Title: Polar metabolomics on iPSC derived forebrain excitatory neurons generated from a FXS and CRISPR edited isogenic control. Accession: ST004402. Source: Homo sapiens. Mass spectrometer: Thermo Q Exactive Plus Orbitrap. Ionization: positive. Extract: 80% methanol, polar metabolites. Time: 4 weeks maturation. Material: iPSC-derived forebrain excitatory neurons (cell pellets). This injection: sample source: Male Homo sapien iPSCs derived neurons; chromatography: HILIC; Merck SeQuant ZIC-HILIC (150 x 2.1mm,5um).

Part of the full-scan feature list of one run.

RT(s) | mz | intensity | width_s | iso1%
129 | 675.543 | 3.3e5 | 14 | -
129 | 961.260 | 2.8e5 | 13 | -
129 | 193.122 | 2.8e5 | 11 | -
129 | 188.128 | 2.6e5 | 11 | -
129 | 99.081 | 2.5e5 | 21 | -
129 | 71.049 | 2.1e5 | 10 | -
129 | 81.683 | 2.0e5 | 8 | -
129 | 251.128 | 1.9e5 | 20 | -
129 | 235.154 | 1.8e5 | 7 | -
129 | 127.075 | 1.5e5 | 17 | -
129 | 572.371 | 1.2e5 | 11 | -
129 | 165.127 | 1.0e5 | 28 | -
131 | 452.277 | 3.7e5 | 10 | -
131 | 320.206 | 3.2e5 | 17 | -
131 | 139.075 | 2.8e5 | 24 | -
131 | 706.590 | 2.6e5 | 14 | -
131 | 493.128 | 2.6e5 | 13 | -
131 | 100.076 | 2.3e5 | 14 | -
131 | 546.355 | 1.9e5 | 13 | -
132 | 161.128 | 4.6e5 | 11 | -
132 | 144.102 | 2.6e5 | 16 | -
132 | 780.588 | 2.3e5 | 7 | -
134 | 218.154 | 2.4e5 | 9 | -
134 | 292.175 | 2.0e5 | 9 | -
134 | 151.112 | 1.5e5 | 24 | -
134 | 306.191 | 1.3e5 | 10 | -
135 | 408.187 | 2.6e5 | 10 | -
135 | 209.117 | 2.1e5 | 7 | -
135 | 716.937 | 2.1e5 | 10 | -
135 | 230.175 | 1.8e5 | 9 | -
135 | 84.621 | 1.7e5 | 16 | -
135 | 217.122 | 1.2e5 | 13 | -
135 | 448.233 | 1.2e5 | 10 | -
135 | 191.143 | 1.2e5 | 10 | -
135 | 839.634 | 9.1e4 | 11 | -
136 | 161.096 | 4.8e5 | 11 | -
136 | 169.086 | 4.1e5 | 14 | -
136 | 179.107 | 3.4e5 | 14 | -
136 | 109.065 | 2.4e5 | 20 | -
136 | 290.159 | 2.3e5 | 6 | -
136 | 234.149 | 2.3e5 | 9 | -
136 | 549.543 | 2.2e5 | 37 | -
136 | 155.107 | 2.1e5 | 24 | -
136 | 630.618 | 1.9e5 | 40 | -
136 | 352.233 | 1.8e5 | 9 | -
136 | 672.408 | 1.8e5 | 11 | -
136 | 738.447 | 1.3e5 | 11 | -
136 | 557.012 | 1.3e5 | 7 | -
136 | 125.060 | 1.2e5 | 7 | -
136 | 197.117 | 1.2e5 | 16 | -
136 | 492.477 | 9.0e4 | 11 | -
136 | 745.556 | 7.7e4 | 11 | -
138 | 115.076 | 5.0e5 | 31 | -
138 | 220.133 | 3.3e5 | 14 | -
138 | 183.102 | 2.9e5 | 14 | -
138 | 204.138 | 2.8e5 | 9 | -
138 | 468.309 | 2.3e5 | 10 | -
138 | 272.258 | 2.2e5 | 7 | -
138 | 159.117 | 2.1e5 | 17 | -
138 | 628.382 | 1.8e5 | 10 | -
138 | 236.128 | 1.6e5 | 13 | -
138 | 694.421 | 1.6e5 | 7 | -
138 | 324.201 | 1.3e5 | 7 | -
138 | 274.274 | 1.2e5 | 13 | -
138 | 241.143 | 1.1e5 | 6 | -
138 | 371.326 | 1.1e5 | 7 | -
138 | 205.122 | 9.4e4 | 9 | -
138 | 132.081 | 7.8e4 | 11 | -
139 | 275.146 | 4.1e5 | 9 | -
139 | 476.306 | 3.0e5 | 10 | -
139 | 230.248 | 2.7e5 | 9 | -
139 | 442.112 | 1.3e5 | 6 | -
139 | 650.395 | 1.3e5 | 13 | -
139 | 145.101 | 1.2e5 | 11 | -
139 | 584.356 | 8.2e4 | 7 | -
139 | 150.091 | 8.0e4 | 48 | -
141 | 174.113 | 4.2e5 | 10 | -
141 | 432.280 | 3.5e5 | 9 | -
141 | 147.113 | 1.7e5 | 36 | -
141 | 121.086 | 1.6e5 | 9 | -
141 | 211.180 | 1.5e5 | 37 | -
141 | 191.139 | 9.4e4 | 6 | -
142 | 247.094 | 3.3e5 | 9 | -
142 | 198.185 | 2.0e5 | 9 | -
142 | 180.175 | 1.6e5 | 9 | -
144 | 417.154 | 4.8e5 | 7 | 24
144 | 388.254 | 4.4e5 | 10 | -
144 | 216.196 | 4.1e5 | 10 | -
144 | 182.058 | 3.2e5 | 7 | -
144 | 206.058 | 2.6e5 | 7 | -
144 | 240.232 | 1.7e5 | 7 | -
144 | 175.152 | 1.4e5 | 26 | -
144 | 190.032 | 1.3e5 | 7 | -
144 | 462.212 | 1.3e5 | 6 | -
144 | 202.216 | 1.0e5 | 9 | -
144 | 190.159 | 9.5e4 | 23 | -
144 | 195.102 | 7.3e4 | 14 | -
144 | 166.123 | 5.0e4 | 12 | -
145 | 182.139 | 3.8e5 | 7 | -
145 | 434.181 | 2.2e5 | 9 | -
